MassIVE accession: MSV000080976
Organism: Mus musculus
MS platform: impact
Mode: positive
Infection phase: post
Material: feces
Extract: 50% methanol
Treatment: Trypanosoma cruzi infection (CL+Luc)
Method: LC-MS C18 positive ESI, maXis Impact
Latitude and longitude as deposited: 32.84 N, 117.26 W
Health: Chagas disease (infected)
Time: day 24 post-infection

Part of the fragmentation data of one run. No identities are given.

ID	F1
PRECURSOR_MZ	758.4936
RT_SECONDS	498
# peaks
(758.493) 100
(739.440) 3
(681.401) 2
(623.369) 3
(565.325) 2
(507.272) 2
(505.337) 2
(449.241) 1
(447.292) 2
(389.257) 3
(233.178) 3
(215.150) 2
(186.127) 3
(175.137) 6
(158.077) 2
(157.126) 2
(157.107) 2
(131.074) 2
(117.095) 8
(115.079) 2
(103.043) 1
(99.086) 3

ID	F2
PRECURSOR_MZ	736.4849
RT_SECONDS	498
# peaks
(736.479) 100
(695.417) 1
(637.384) 2
(579.338) 2
(563.376) 2
(521.296) 2
(505.337) 1
(463.250) 2
(447.295) 3
(409.268) 1
(389.249) 2
(347.167) 2
(313.201) 1
(233.178) 2
(186.128) 4
(175.135) 6
(157.109) 3
(131.074) 2
(117.095) 7
(115.079) 1
(108.089) 1
(103.042) 2

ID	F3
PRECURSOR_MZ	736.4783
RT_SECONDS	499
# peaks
(736.478) 100
(695.419) 3
(637.382) 2
(579.336) 2
(563.376) 2
(521.294) 2
(505.342) 2
(447.296) 2
(405.207) 2
(389.253) 3
(337.270) 2
(331.212) 1
(313.206) 2
(233.178) 2
(186.129) 2
(175.137) 7
(157.124) 2
(157.105) 2
(117.095) 6
(115.079) 2
(103.044) 2
(99.084) 3

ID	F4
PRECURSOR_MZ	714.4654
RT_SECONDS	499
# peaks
(714.466) 100
(709.432) 3
(651.390) 2
(593.354) 2
(535.305) 3
(477.265) 2
(447.295) 2
(429.286) 1
(419.228) 2
(389.254) 2
(371.245) 1
(361.185) 1
(313.199) 1
(233.179) 2
(186.129) 1
(175.136) 3
(157.108) 2
(117.095) 4
(115.079) 1
(108.089) 1
(103.043) 2
(87.048) 1

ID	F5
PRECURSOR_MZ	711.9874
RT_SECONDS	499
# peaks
(709.433) 34
(708.463) 31
(651.391) 24
(593.356) 37
(563.372) 18
(535.312) 21
(505.332) 19
(477.269) 41
(447.288) 27
(419.226) 33
(389.248) 31
(361.188) 23
(331.213) 31
(313.203) 23
(233.177) 31
(186.131) 36
(175.138) 91
(157.125) 31
(157.108) 39
(117.094) 100
(103.042) 18
(99.085) 30

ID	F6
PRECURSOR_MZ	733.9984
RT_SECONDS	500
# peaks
(730.983) 20
(730.489) 63
(695.422) 34
(637.381) 23
(621.423) 20
(579.336) 29
(521.297) 23
(505.340) 31
(463.256) 25
(447.297) 30
(389.253) 26
(331.207) 25
(244.167) 26
(233.177) 58
(186.128) 34
(175.137) 81
(163.101) 21
(157.127) 27
(157.111) 23
(117.094) 100
(115.081) 27
(87.048) 25

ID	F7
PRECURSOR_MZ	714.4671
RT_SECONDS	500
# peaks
(714.466) 100
(710.438) 1
(709.439) 2
(685.457) 1
(651.396) 3
(593.355) 2
(535.314) 2
(505.334) 2
(477.265) 3
(447.293) 2
(419.225) 4
(389.258) 2
(361.186) 2
(313.205) 2
(233.180) 2
(205.112) 2
(186.127) 2
(175.137) 4
(157.128) 1
(117.095) 7
(103.042) 1
(99.083) 2

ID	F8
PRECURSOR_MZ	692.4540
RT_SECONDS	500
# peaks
(692.453) 100
(665.406) 3
(663.951) 1
(663.448) 2
(607.366) 3
(549.329) 3
(491.285) 3
(447.294) 3
(433.245) 3
(389.249) 2
(375.202) 2
(331.211) 1
(313.197) 1
(233.177) 2
(186.127) 2
(175.137) 5
(157.108) 3
(117.094) 6
(115.079) 1
(103.040) 1
(99.083) 1
(87.049) 1

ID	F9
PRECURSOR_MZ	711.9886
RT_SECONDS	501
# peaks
(709.442) 49
(709.130) 30
(708.788) 25
(708.477) 24
(651.398) 41
(593.348) 38
(535.310) 35
(448.302) 26
(447.294) 28
(419.226) 42
(389.254) 37
(313.202) 41
(291.219) 23
(233.181) 39
(205.110) 27
(186.127) 24
(175.138) 80
(157.124) 32
(157.107) 46
(117.095) 100
(115.080) 29
(99.084) 47

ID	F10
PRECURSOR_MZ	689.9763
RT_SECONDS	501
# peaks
(687.452) 41
(686.457) 75
(665.415) 70
(663.451) 67
(607.365) 62
(549.325) 45
(491.285) 50
(447.293) 56
(433.244) 81
(389.251) 61
(375.204) 64
(371.242) 47
(313.202) 52
(233.177) 49
(175.137) 80
(157.125) 56
(137.112) 50
(117.096) 100
(115.080) 40
(103.042) 76
(99.085) 77
(87.047) 42

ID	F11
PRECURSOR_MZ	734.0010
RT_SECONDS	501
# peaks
(731.501) 18
(731.001) 31
(730.490) 100
(729.995) 22
(695.419) 29
(637.383) 21
(579.335) 23
(505.339) 25
(467.312) 18
(447.297) 24
(438.286) 20
(389.253) 23
(306.285) 36
(233.178) 30
(186.129) 30
(175.137) 54
(157.125) 31
(117.095) 47
(115.079) 41
(103.043) 32
(99.085) 22
(87.047) 17

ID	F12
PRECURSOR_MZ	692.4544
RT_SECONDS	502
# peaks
(692.453) 100
(689.447) 1
(665.416) 2
(663.958) 2
(607.365) 2
(549.328) 2
(505.337) 2
(491.284) 2
(433.242) 2
(389.252) 2
(371.242) 1
(331.209) 1
(317.158) 1
(313.203) 1
(255.162) 2
(233.179) 2
(186.129) 2
(175.136) 5
(157.107) 2
(117.095) 5
(103.043) 2
(99.084) 1

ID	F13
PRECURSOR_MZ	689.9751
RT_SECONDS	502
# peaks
(686.955) 17
(665.405) 29
(663.955) 25
(663.448) 34
(630.073) 16
(607.373) 43
(549.328) 29
(505.336) 38
(491.285) 26
(447.297) 30
(433.245) 45
(389.253) 34
(331.215) 22
(313.202) 27
(233.180) 41
(186.129) 31
(175.137) 79
(161.086) 21
(117.095) 100
(115.081) 25
(103.043) 27
(99.085) 23

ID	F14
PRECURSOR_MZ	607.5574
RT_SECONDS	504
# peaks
(606.052) 23
(389.259) 10
(370.355) 38
(369.355) 100
(285.259) 20
(257.228) 13
(217.198) 12
(205.200) 15
(203.184) 14
(191.185) 9
(189.168) 15
(179.182) 14
(175.154) 13
(175.139) 10
(163.152) 14
(161.134) 11
(149.137) 12
(147.120) 10
(135.122) 18
(123.119) 10
(117.096) 16
(109.106) 13

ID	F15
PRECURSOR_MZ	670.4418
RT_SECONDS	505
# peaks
(670.439) 100
(668.417) 1
(668.068) 2
(641.944) 3
(641.439) 3
(621.387) 3
(563.347) 2
(505.302) 2
(447.291) 3
(447.257) 4
(389.251) 3
(389.217) 3
(331.176) 1
(313.203) 2
(255.160) 2
(233.176) 2
(186.129) 2
(175.137) 4
(157.111) 2
(117.094) 4
(117.059) 3
(87.051) 2

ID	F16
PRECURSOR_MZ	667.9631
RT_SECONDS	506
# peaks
(666.107) 36
(665.770) 35
(665.437) 62
(665.102) 97
(664.765) 89
(664.428) 26
(641.937) 53
(641.430) 77
(621.388) 48
(563.348) 38
(505.333) 35
(505.302) 25
(447.290) 37
(447.254) 29
(389.247) 33
(389.223) 34
(331.214) 35
(233.177) 27
(175.137) 81
(117.096) 100
(99.085) 24
(81.035) 25

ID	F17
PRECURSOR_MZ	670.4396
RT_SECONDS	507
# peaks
(670.440) 100
(668.066) 2
(641.934) 3
(641.436) 4
(621.381) 2
(563.341) 2
(505.336) 2
(505.303) 3
(448.290) 1
(447.290) 3
(447.266) 3
(389.253) 3
(389.214) 2
(313.200) 2
(233.178) 2
(186.126) 2
(175.137) 4
(157.126) 1
(157.106) 2
(117.095) 4
(117.059) 2
(99.084) 2

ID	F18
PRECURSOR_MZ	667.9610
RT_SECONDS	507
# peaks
(665.769) 22
(665.434) 69
(665.098) 100
(664.760) 66
(641.431) 35
(563.338) 27
(506.310) 18
(505.302) 35
(447.296) 27
(447.258) 21
(389.251) 17
(389.214) 29
(331.212) 24
(313.200) 19
(313.165) 17
(233.179) 24
(175.137) 51
(157.127) 24
(117.095) 52
(117.059) 19
(115.080) 20
(99.086) 28

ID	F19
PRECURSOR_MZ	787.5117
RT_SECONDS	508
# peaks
(787.513) 100
(740.447) 2
(739.448) 4
(681.404) 3
(565.321) 3
(507.281) 3
(505.334) 2
(449.234) 2
(447.299) 3
(391.204) 2
(389.253) 4
(233.178) 3
(186.127) 3
(175.137) 7
(158.078) 2
(157.125) 4
(157.107) 2
(137.113) 2
(117.095) 10
(115.078) 3
(103.045) 2
(99.085) 2

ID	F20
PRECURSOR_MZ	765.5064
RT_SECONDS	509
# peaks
(765.500) 100
(753.464) 3
(695.417) 3
(637.378) 2
(579.341) 2
(563.372) 2
(505.337) 2
(463.252) 2
(447.295) 4
(405.213) 2
(389.252) 4
(313.201) 2
(233.178) 4
(186.127) 3
(175.137) 6
(157.126) 2
(157.109) 2
(117.095) 8
(115.079) 2
(103.043) 3
(99.085) 2
(87.049) 3

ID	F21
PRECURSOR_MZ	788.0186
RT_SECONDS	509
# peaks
(788.015) 100
(739.449) 4
(681.403) 3
(623.361) 2
(565.320) 3
(563.378) 2
(507.276) 3
(505.338) 3
(449.235) 2
(447.295) 6
(389.257) 5
(331.213) 3
(313.203) 3
(291.222) 3
(233.178) 4
(186.128) 4
(175.138) 8
(157.125) 4
(157.108) 4
(117.095) 10
(99.086) 4
(87.046) 3

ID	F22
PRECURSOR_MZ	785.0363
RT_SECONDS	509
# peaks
(782.519) 36
(782.027) 42
(781.528) 100
(781.032) 33
(739.449) 28
(681.402) 26
(565.323) 24
(449.239) 30
(389.255) 26
(333.155) 23
(331.210) 25
(233.179) 60
(215.147) 23
(186.127) 25
(175.137) 92
(157.126) 46
(157.107) 30
(117.094) 72
(115.079) 32
(108.089) 23
(103.043) 31
(99.084) 30

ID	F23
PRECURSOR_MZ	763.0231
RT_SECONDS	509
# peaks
(760.008) 21
(759.871) 20
(759.506) 42
(753.461) 32
(695.422) 29
(637.376) 29
(563.374) 24
(521.293) 29
(505.336) 19
(463.252) 23
(447.296) 29
(405.215) 20
(389.253) 46
(233.177) 34
(186.129) 48
(175.136) 76
(157.127) 36
(157.107) 23
(117.095) 100
(103.043) 24
(99.085) 27
(87.049) 24

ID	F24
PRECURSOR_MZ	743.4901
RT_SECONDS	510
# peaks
(743.488) 100
(709.439) 3
(651.392) 2
(593.354) 2
(563.380) 2
(535.316) 3
(505.337) 3
(477.270) 2
(447.294) 4
(419.232) 2
(389.254) 3
(361.186) 2
(313.202) 2
(233.177) 3
(205.111) 2
(186.130) 2
(175.137) 4
(157.126) 2
(157.107) 3
(147.070) 2
(117.095) 8
(99.086) 2

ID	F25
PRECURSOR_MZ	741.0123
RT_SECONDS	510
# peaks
(737.493) 41
(709.434) 28
(679.460) 25
(651.398) 29
(593.354) 28
(505.336) 28
(496.332) 24
(477.271) 24
(447.298) 42
(419.228) 28
(389.255) 35
(361.188) 26
(331.213) 25
(313.203) 41
(233.178) 61
(186.128) 31
(175.136) 77
(157.124) 35
(157.111) 28
(117.096) 100
(103.044) 31
(99.084) 40

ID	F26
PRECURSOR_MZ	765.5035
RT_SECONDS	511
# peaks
(765.501) 100
(754.464) 1
(753.462) 5
(695.422) 2
(637.372) 2
(579.339) 2
(505.336) 2
(463.253) 2
(447.296) 3
(405.216) 3
(389.257) 4
(331.212) 1
(313.201) 3
(233.178) 3
(215.148) 2
(186.130) 2
(175.137) 5
(157.109) 3
(117.095) 9
(115.079) 1
(103.044) 2
(99.085) 4

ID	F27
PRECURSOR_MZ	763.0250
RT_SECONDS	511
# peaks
(760.008) 27
(759.856) 24
(759.515) 86
(754.471) 21
(753.463) 22
(695.423) 21
(637.377) 26
(579.337) 24
(505.335) 23
(463.254) 28
(447.297) 30
(405.211) 21
(389.254) 29
(313.204) 28
(233.180) 57
(175.137) 90
(157.126) 40
(117.095) 100
(115.081) 36
(108.090) 26
(103.044) 44
(87.049) 40

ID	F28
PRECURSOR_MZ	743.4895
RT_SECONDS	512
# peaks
(743.489) 100
(710.438) 2
(709.442) 3
(651.394) 2
(593.356) 3
(505.336) 2
(477.272) 2
(447.294) 3
(419.227) 2
(389.252) 3
(371.247) 2
(361.188) 2
(331.215) 2
(313.203) 2
(233.178) 2
(186.129) 3
(175.137) 4
(157.128) 3
(157.109) 3
(117.095) 7
(103.042) 2
(99.084) 2

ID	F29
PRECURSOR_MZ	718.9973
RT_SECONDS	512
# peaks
(715.472) 29
(692.473) 29
(665.410) 28
(607.368) 39
(549.321) 34
(505.340) 33
(448.296) 23
(447.292) 40
(433.246) 50
(389.253) 46
(375.201) 37
(331.215) 31
(233.178) 76
(186.130) 36
(175.137) 91
(157.126) 30
(157.107) 32
(117.096) 100
(115.077) 25
(108.090) 25
(103.043) 33
(99.084) 28

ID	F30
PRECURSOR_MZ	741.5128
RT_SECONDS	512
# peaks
(737.503) 42
(709.438) 40
(679.458) 33
(651.387) 37
(593.351) 35
(535.312) 33
(505.339) 32
(467.311) 31
(447.295) 61
(419.233) 44
(389.254) 40
(361.185) 29
(331.212) 34
(313.202) 39
(233.180) 78
(186.128) 34
(175.138) 73
(157.126) 45
(117.096) 100
(115.080) 32
(103.044) 57
(99.085) 39

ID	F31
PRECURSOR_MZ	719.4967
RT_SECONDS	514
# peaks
(692.977) 20
(665.409) 49
(607.369) 45
(563.374) 19
(549.332) 28
(505.343) 25
(491.287) 33
(448.296) 17
(447.294) 42
(433.240) 35
(389.254) 38
(375.199) 26
(371.246) 18
(331.216) 22
(233.178) 36
(186.127) 44
(175.137) 94
(157.125) 42
(117.095) 100
(115.079) 28
(103.042) 42
(99.085) 21

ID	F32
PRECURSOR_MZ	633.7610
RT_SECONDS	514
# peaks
(631.407) 40
(631.068) 21
(622.418) 26
(621.420) 19
(583.333) 26
(576.049) 24
(563.379) 32
(525.285) 21
(505.336) 62
(477.296) 18
(448.302) 27
(447.297) 72
(445.287) 19
(389.253) 60
(331.213) 34
(313.202) 24
(255.159) 18
(233.179) 22
(177.116) 24
(175.136) 100
(117.096) 83
(115.081) 35

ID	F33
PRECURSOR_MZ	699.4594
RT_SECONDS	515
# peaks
(699.461) 100
(697.765) 2
(697.429) 3
(696.445) 2
(679.425) 4
(670.466) 4
(639.762) 2
(639.446) 2
(563.338) 2
(505.304) 2
(447.289) 3
(389.249) 4
(389.230) 3
(331.210) 2
(233.179) 3
(175.136) 4
(157.109) 2
(117.096) 7
(117.058) 3
(99.085) 4
(89.065) 2
(87.049) 3

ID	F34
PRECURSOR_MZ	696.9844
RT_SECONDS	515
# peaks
(693.470) 41
(679.435) 27
(670.961) 26
(670.468) 26
(639.765) 31
(639.416) 33
(621.382) 27
(563.340) 42
(505.299) 35
(447.292) 42
(447.261) 33
(389.222) 39
(313.201) 31
(233.178) 28
(177.123) 26
(175.137) 89
(157.124) 37
(157.107) 25
(133.090) 25
(117.096) 100
(117.058) 24
(87.048) 47

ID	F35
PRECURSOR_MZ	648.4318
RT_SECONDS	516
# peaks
(648.425) 100
(646.419) 6
(645.744) 8
(645.462) 12
(645.417) 19
(645.081) 18
(644.743) 9
(613.418) 12
(612.920) 22
(612.417) 28
(591.059) 7
(563.381) 9
(461.278) 6
(447.300) 6
(389.252) 8
(313.201) 7
(177.118) 5
(175.137) 6
(157.128) 6
(117.095) 20
(115.076) 5
(99.085) 8

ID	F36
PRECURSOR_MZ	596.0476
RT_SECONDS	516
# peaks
(596.047) 100
(592.729) 9
(563.348) 8
(553.318) 12
(505.339) 9
(465.241) 6
(448.302) 9
(447.297) 16
(447.258) 9
(407.192) 14
(396.092) 7
(389.253) 33
(371.248) 7
(331.217) 12
(313.200) 19
(233.178) 9
(175.136) 19
(157.124) 7
(133.088) 10
(117.096) 30
(99.084) 13
(87.051) 10

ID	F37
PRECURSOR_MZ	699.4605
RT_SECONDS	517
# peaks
(699.461) 100
(697.417) 2
(696.460) 2
(679.427) 2
(670.960) 2
(670.458) 3
(621.391) 2
(563.352) 2
(505.299) 4
(447.293) 4
(447.256) 3
(389.252) 3
(389.220) 3
(331.213) 2
(313.199) 2
(233.181) 2
(175.136) 4
(157.125) 2
(133.089) 2
(117.095) 5
(117.060) 2
(115.079) 2

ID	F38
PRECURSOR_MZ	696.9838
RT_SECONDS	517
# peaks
(693.468) 27
(679.422) 39
(670.961) 41
(670.459) 54
(621.394) 28
(563.337) 27
(505.302) 41
(447.294) 36
(447.260) 61
(389.251) 27
(389.216) 53
(313.205) 23
(291.215) 25
(233.178) 43
(186.128) 30
(175.136) 79
(157.126) 24
(133.089) 24
(117.094) 100
(117.060) 36
(99.083) 30
(81.037) 24

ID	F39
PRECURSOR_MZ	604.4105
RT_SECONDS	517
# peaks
(601.724) 30
(601.414) 59
(601.373) 35
(553.317) 35
(505.346) 49
(491.307) 29
(447.294) 100
(433.263) 31
(429.286) 32
(404.744) 32
(404.245) 31
(389.251) 66
(375.218) 32
(369.354) 36
(331.211) 43
(233.181) 38
(177.114) 47
(175.137) 69
(133.089) 57
(117.095) 81
(115.078) 28
(99.085) 37

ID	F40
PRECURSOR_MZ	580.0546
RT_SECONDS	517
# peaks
(578.053) 10
(577.712) 31
(577.384) 62
(577.049) 100
(576.713) 80
(567.341) 11
(505.327) 11
(479.242) 9
(454.263) 13
(447.294) 19
(425.246) 11
(421.199) 11
(389.252) 22
(371.243) 12
(363.169) 9
(331.211) 12
(313.203) 9
(255.160) 10
(175.137) 21
(117.095) 28
(115.082) 9
(89.064) 11

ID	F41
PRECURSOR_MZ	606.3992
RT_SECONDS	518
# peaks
(606.398) 100
(604.702) 6
(604.372) 7
(603.707) 4
(603.406) 9
(603.366) 7
(578.373) 4
(563.380) 5
(549.347) 5
(520.324) 4
(505.341) 6
(447.295) 9
(433.265) 5
(389.252) 12
(371.239) 6
(177.116) 5
(175.138) 10
(157.127) 4
(133.089) 5
(117.095) 7
(115.078) 5
(99.085) 4

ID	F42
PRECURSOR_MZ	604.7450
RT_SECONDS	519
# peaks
(602.426) 30
(601.717) 76
(601.385) 59
(564.378) 31
(563.366) 52
(506.343) 30
(505.338) 48
(503.321) 29
(462.288) 32
(448.288) 27
(447.295) 82
(437.238) 50
(389.252) 55
(387.236) 33
(331.210) 52
(175.134) 47
(157.127) 30
(133.089) 35
(117.095) 100
(115.080) 65
(89.064) 28
(87.052) 33

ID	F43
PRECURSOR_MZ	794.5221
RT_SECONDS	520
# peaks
(794.521) 100
(754.460) 3
(753.463) 3
(695.420) 3
(637.381) 3
(579.332) 2
(563.380) 3
(463.253) 3
(447.297) 5
(405.211) 3
(389.253) 4
(347.169) 2
(331.214) 2
(255.163) 2
(233.178) 3
(186.128) 5
(175.136) 5
(157.125) 3
(157.107) 4
(117.095) 8
(99.084) 3
(87.049) 2

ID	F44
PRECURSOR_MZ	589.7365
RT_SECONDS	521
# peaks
(587.052) 56
(586.707) 65
(586.374) 95
(567.342) 35
(563.374) 52
(556.850) 28
(527.322) 32
(505.337) 56
(487.329) 29
(451.253) 27
(447.294) 100
(389.255) 60
(331.210) 28
(313.199) 41
(233.179) 42
(188.109) 28
(177.114) 35
(175.138) 52
(166.093) 32
(157.110) 31
(117.095) 82
(115.078) 30

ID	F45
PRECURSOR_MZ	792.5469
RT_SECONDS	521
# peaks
(789.036) 22
(753.469) 27
(695.412) 32
(637.386) 33
(579.335) 40
(563.375) 31
(521.293) 24
(505.337) 36
(463.252) 29
(447.296) 45
(405.217) 21
(389.254) 37
(233.179) 53
(215.151) 31
(186.128) 44
(175.135) 100
(157.126) 40
(157.107) 37
(117.095) 80
(103.044) 38
(99.085) 31
(87.047) 32

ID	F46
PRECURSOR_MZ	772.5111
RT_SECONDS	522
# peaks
(772.508) 100
(767.478) 4
(709.435) 4
(651.395) 4
(593.352) 3
(563.374) 2
(505.339) 4
(477.272) 2
(447.296) 4
(419.226) 3
(389.248) 3
(331.211) 2
(313.200) 2
(186.129) 4
(175.137) 4
(157.126) 3
(157.108) 3
(117.095) 10
(115.080) 3
(103.045) 3
(99.084) 2
(87.049) 2

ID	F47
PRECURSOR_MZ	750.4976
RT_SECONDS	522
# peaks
(750.494) 100
(748.824) 2
(748.488) 4
(748.157) 5
(747.817) 9
(747.484) 8
(723.447) 2
(665.412) 3
(607.368) 3
(563.376) 3
(549.327) 2
(505.334) 3
(491.289) 3
(447.293) 2
(389.251) 3
(331.214) 2
(233.179) 5
(215.150) 2
(186.128) 4
(175.137) 5
(157.125) 4
(117.095) 7

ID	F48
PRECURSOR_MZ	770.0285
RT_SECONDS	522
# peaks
(767.476) 29
(766.512) 38
(710.442) 21
(709.439) 24
(651.393) 32
(593.355) 25
(563.378) 20
(535.312) 19
(505.335) 34
(447.292) 32
(419.227) 24
(389.255) 29
(313.201) 23
(233.179) 51
(215.146) 25
(186.127) 36
(175.137) 86
(157.125) 35
(157.106) 34
(117.095) 100
(115.079) 28
(99.083) 31

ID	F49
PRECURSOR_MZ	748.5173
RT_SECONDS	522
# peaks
(746.191) 19
(745.849) 39
(745.516) 100
(745.182) 97
(744.843) 66
(723.454) 18
(665.406) 35
(607.360) 23
(549.330) 22
(505.338) 26
(447.294) 29
(433.248) 20
(389.252) 26
(375.198) 17
(233.180) 26
(186.128) 20
(175.137) 52
(157.125) 29
(157.106) 16
(117.095) 69
(108.090) 16
(99.085) 28

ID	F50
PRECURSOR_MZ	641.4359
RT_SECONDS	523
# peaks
(641.433) 100
(639.739) 30
(639.407) 27
(639.050) 25
(638.711) 25
(638.376) 24
(623.390) 12
(621.412) 21
(581.057) 22
(580.726) 15
(563.380) 19
(505.336) 24
(447.289) 39
(389.255) 39
(331.205) 13
(319.175) 12
(313.202) 15
(233.175) 13
(175.137) 22
(157.128) 13
(117.094) 28
(115.079) 21

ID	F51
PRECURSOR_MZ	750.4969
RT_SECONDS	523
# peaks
(750.495) 100
(748.488) 3
(748.151) 4
(747.825) 7
(747.487) 8
(723.449) 3
(665.409) 2
(607.369) 3
(549.324) 2
(505.335) 2
(491.285) 2
(447.295) 2
(433.240) 3
(389.252) 4
(375.201) 3
(313.200) 3
(233.179) 3
(186.129) 2
(175.137) 5
(157.107) 2
(117.095) 6
(103.043) 2

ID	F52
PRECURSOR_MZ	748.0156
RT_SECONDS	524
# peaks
(746.182) 17
(745.852) 43
(745.515) 77
(745.181) 95
(744.847) 100
(744.499) 18
(723.449) 26
(665.405) 24
(607.370) 17
(447.294) 21
(433.247) 20
(389.253) 27
(233.178) 26
(186.128) 17
(175.136) 40
(157.127) 27
(157.108) 33
(117.094) 47
(115.080) 19
(103.045) 17
(99.084) 18
(87.051) 19

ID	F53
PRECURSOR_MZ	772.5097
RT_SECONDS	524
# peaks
(772.507) 100
(767.477) 4
(709.438) 3
(651.399) 4
(593.351) 3
(535.313) 4
(518.348) 3
(505.332) 4
(460.305) 2
(447.298) 5
(419.228) 3
(389.252) 4
(313.203) 3
(233.177) 5
(186.129) 5
(175.136) 8
(157.127) 6
(157.109) 3
(117.095) 8
(115.079) 4
(99.084) 4
(87.047) 2

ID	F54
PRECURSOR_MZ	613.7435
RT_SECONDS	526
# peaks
(612.073) 8
(611.738) 16
(611.405) 71
(611.068) 100
(610.734) 83
(610.378) 8
(581.312) 6
(563.378) 9
(505.334) 11
(447.293) 15
(447.264) 6
(407.195) 6
(390.264) 5
(389.255) 8
(371.244) 7
(331.213) 7
(313.201) 6
(233.182) 7
(175.137) 14
(117.096) 17
(115.080) 5
(99.085) 6

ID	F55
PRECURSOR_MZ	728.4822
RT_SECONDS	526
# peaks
(728.482) 100
(699.482) 2
(679.426) 3
(621.395) 2
(563.380) 3
(563.342) 3
(505.327) 3
(505.313) 2
(447.296) 4
(447.261) 3
(389.250) 3
(389.219) 3
(306.281) 2
(233.178) 2
(186.129) 3
(175.137) 5
(157.125) 3
(157.107) 3
(133.091) 2
(117.095) 7
(99.085) 3
(87.048) 2

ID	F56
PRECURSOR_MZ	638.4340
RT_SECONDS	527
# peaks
(636.405) 29
(635.737) 26
(635.404) 70
(635.080) 33
(621.422) 40
(597.342) 30
(580.725) 33
(564.378) 33
(563.375) 39
(539.312) 39
(505.333) 60
(481.259) 41
(447.294) 81
(429.286) 26
(389.255) 47
(371.240) 35
(331.213) 31
(233.177) 31
(175.137) 41
(166.096) 26
(144.082) 42
(117.096) 100

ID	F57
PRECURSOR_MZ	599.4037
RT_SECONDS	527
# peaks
(597.399) 13
(597.059) 20
(596.727) 49
(596.392) 100
(596.335) 8
(596.056) 50
(595.333) 8
(564.379) 6
(563.380) 14
(505.340) 8
(483.301) 7
(447.296) 18
(389.254) 14
(331.212) 10
(313.200) 10
(233.178) 7
(197.118) 7
(175.135) 7
(157.128) 15
(133.089) 7
(117.096) 21
(103.041) 6

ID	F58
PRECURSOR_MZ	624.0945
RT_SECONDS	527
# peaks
(622.029) 83
(621.414) 76
(611.360) 54
(563.383) 42
(553.320) 41
(505.339) 66
(447.294) 91
(437.240) 48
(389.254) 63
(371.246) 37
(331.214) 40
(255.158) 39
(233.180) 45
(177.117) 40
(175.136) 75
(157.107) 32
(144.082) 32
(133.089) 45
(117.095) 100
(115.080) 33
(99.085) 42
(89.065) 46

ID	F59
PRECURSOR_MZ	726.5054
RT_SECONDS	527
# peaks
(723.457) 22
(703.801) 24
(699.483) 22
(679.422) 38
(621.382) 36
(563.344) 48
(505.333) 38
(505.299) 48
(447.290) 41
(447.262) 36
(389.252) 41
(389.227) 23
(313.198) 19
(306.285) 22
(233.181) 32
(175.137) 85
(157.126) 33
(157.107) 38
(117.095) 100
(117.059) 36
(115.082) 34
(99.085) 30

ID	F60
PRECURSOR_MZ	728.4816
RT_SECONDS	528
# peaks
(728.482) 100
(699.484) 2
(679.442) 2
(621.389) 3
(563.343) 3
(505.339) 3
(505.302) 3
(447.296) 3
(447.256) 4
(389.255) 3
(389.219) 2
(313.201) 2
(306.283) 2
(233.178) 2
(186.129) 2
(175.137) 4
(157.126) 2
(157.107) 2
(117.095) 5
(117.060) 3
(99.085) 2
(87.047) 2
